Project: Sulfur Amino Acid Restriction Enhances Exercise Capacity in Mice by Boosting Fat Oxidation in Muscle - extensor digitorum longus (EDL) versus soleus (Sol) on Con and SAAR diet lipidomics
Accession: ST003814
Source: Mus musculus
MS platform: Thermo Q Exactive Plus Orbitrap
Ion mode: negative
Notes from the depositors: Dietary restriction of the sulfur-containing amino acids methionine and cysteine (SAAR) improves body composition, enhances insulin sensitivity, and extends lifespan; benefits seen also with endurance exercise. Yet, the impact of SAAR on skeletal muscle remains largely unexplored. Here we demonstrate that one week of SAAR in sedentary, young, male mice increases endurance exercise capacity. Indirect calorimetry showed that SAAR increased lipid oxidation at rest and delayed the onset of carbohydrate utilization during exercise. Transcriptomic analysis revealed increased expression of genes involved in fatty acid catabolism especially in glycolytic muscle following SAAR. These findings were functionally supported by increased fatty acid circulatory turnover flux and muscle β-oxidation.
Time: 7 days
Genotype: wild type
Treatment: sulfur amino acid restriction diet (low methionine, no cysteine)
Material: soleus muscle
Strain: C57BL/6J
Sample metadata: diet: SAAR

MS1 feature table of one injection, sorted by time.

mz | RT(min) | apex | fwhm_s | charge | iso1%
567.975 | 12.05 | 8.5e5 | 4 | - | -
309.101 | 12.05 | 8.1e5 | 10 | - | -
321.210 | 12.05 | 7.9e5 | 11 | - | -
828.518 | 12.05 | 7.4e5 | 8 | - | -
581.514 | 12.05 | 7.1e5 | 6 | - | -
739.406 | 12.05 | 6.8e5 | 8 | 1 | 32
813.538 | 12.05 | 6.4e5 | 6 | - | -
857.517 | 12.05 | 5.9e5 | 6 | - | -
221.852 | 12.05 | 5.7e5 | 14 | - | -
381.242 | 12.05 | 5.0e5 | 12 | - | -
397.226 | 12.05 | 3.2e5 | 11 | - | -
455.353 | 12.05 | 3.2e5 | 8 | - | -
443.352 | 12.05 | 3.0e5 | 11 | - | -
367.241 | 12.05 | 2.8e5 | 10 | - | -
504.117 | 12.05 | 2.2e5 | 14 | - | -
397.369 | 12.05 | 2.2e5 | 19 | - | -
549.487 | 12.05 | 1.6e5 | 11 | - | -
709.598 | 12.05 | 1.4e5 | 15 | - | -
455.145 | 12.07 | 1.1e6 | 11 | - | -
458.145 | 12.07 | 1.1e6 | 12 | - | -
753.523 | 12.07 | 9.4e5 | 11 | 1 | 26
567.960 | 12.07 | 9.3e5 | 8 | - | -
473.282 | 12.07 | 9.1e5 | 24 | 1 | 26
279.163 | 12.07 | 8.4e5 | 8 | - | -
283.723 | 12.07 | 8.1e5 | 7 | - | -
220.147 | 12.07 | 7.4e5 | 12 | - | -
250.054 | 12.07 | 7.1e5 | 8 | - | -
595.530 | 12.07 | 6.8e5 | 10 | - | -
236.105 | 12.07 | 6.6e5 | 7 | - | -
565.520 | 12.07 | 6.5e5 | 11 | 1 | 30
397.332 | 12.07 | 6.2e5 | 7 | - | -
409.369 | 12.07 | 5.7e5 | 11 | - | -
288.031 | 12.07 | 5.3e5 | 124 | - | -
242.176 | 12.07 | 5.3e5 | 7 | - | -
285.206 | 12.07 | 4.3e5 | 11 | - | -
609.546 | 12.07 | 3.7e5 | 6 | - | -
931.592 | 12.07 | 2.9e5 | 8 | - | -
417.212 | 12.07 | 2.9e5 | 8 | - | -
605.491 | 12.07 | 2.8e5 | 11 | - | -
967.879 | 12.07 | 2.4e5 | 11 | 1 | 89
775.620 | 12.07 | 2.3e5 | 18 | - | -
835.525 | 12.07 | 2.1e5 | 12 | - | -
231.087 | 12.07 | 1.8e5 | 12 | - | -
313.217 | 12.09 | 1.1e6 | 15 | - | -
512.244 | 12.09 | 1.0e6 | 11 | 1 | 42
299.201 | 12.09 | 9.9e5 | 15 | - | -
567.101 | 12.09 | 7.8e5 | 8 | 1 | 31
353.200 | 12.09 | 7.2e5 | 10 | - | -
602.482 | 12.09 | 6.6e5 | 6 | - | -
762.634 | 12.09 | 5.9e5 | 12 | - | -
383.317 | 12.09 | 5.7e5 | 10 | - | -
717.298 | 12.09 | 5.5e5 | 6 | - | -
997.763 | 12.09 | 4.7e5 | 11 | - | -
523.473 | 12.09 | 2.5e5 | 18 | - | -
441.252 | 12.09 | 2.3e5 | 10 | - | -
823.532 | 12.12 | 1.2e6 | 15 | - | -
468.186 | 12.12 | 1.1e6 | 12 | 1 | 25
477.430 | 12.12 | 9.6e5 | 7 | 1 | 36
692.401 | 12.12 | 8.1e5 | 11 | 1 | 49
297.243 | 12.12 | 7.3e5 | 11 | - | -
509.494 | 12.12 | 6.7e5 | 10 | - | -
563.504 | 12.12 | 6.0e5 | 14 | 1 | 41
223.886 | 12.12 | 6.0e5 | 14 | - | -
523.400 | 12.12 | 4.4e5 | 11 | - | -
269.212 | 12.12 | 4.1e5 | 29 | - | -
245.102 | 12.12 | 3.8e5 | 12 | - | -
621.546 | 12.12 | 3.6e5 | 15 | - | -
379.252 | 12.14 | 5.7e5 | 17 | - | -
579.535 | 12.14 | 4.0e5 | 15 | - | -
732.294 | 12.14 | 3.3e5 | 8 | - | -
978.777 | 12.14 | 3.2e5 | 12 | - | -
457.368 | 12.14 | 3.2e5 | 10 | - | -
488.150 | 12.16 | 4.5e5 | 7 | - | -
450.096 | 12.16 | 4.5e5 | 14 | - | -
395.244 | 12.16 | 3.1e5 | 25 | - | -
560.447 | 12.16 | 2.4e5 | 8 | - | -
681.495 | 12.16 | 2.3e5 | 21 | 1 | 51
919.880 | 12.18 | 4.7e5 | 7 | 1 | 71
341.223 | 12.18 | 4.7e5 | 8 | - | -
381.229 | 12.18 | 2.2e5 | 10 | - | -
383.296 | 12.18 | 1.9e5 | 10 | - | -
652.560 | 12.18 | 1.4e5 | 7 | - | -
698.606 | 12.21 | 1.0e6 | 11 | 1 | 50
273.135 | 12.21 | 9.9e5 | 10 | - | -
655.421 | 12.21 | 3.7e5 | 13 | - | -
423.384 | 12.21 | 3.6e5 | 18 | - | -
733.548 | 12.21 | 3.2e5 | 6 | - | -
824.534 | 12.21 | 3.0e5 | 14 | - | -
615.443 | 12.21 | 2.9e5 | 10 | - | -
201.802 | 12.21 | 2.6e5 | 50 | - | -
778.672 | 12.21 | 2.1e5 | 4 | - | -
616.446 | 12.21 | 2.0e5 | 7 | - | -
423.224 | 12.21 | 1.9e5 | 10 | - | -
463.345 | 12.21 | 1.8e5 | 10 | - | -
337.311 | 12.21 | 1.6e5 | 22 | - | -
575.504 | 12.21 | 1.6e5 | 10 | - | -
688.268 | 12.21 | 1.5e5 | 6 | - | -
509.348 | 12.21 | 1.3e5 | 6 | - | -
645.412 | 12.21 | 1.3e5 | 8 | - | -
883.534 | 12.23 | 9.9e5 | 8 | 1 | 47
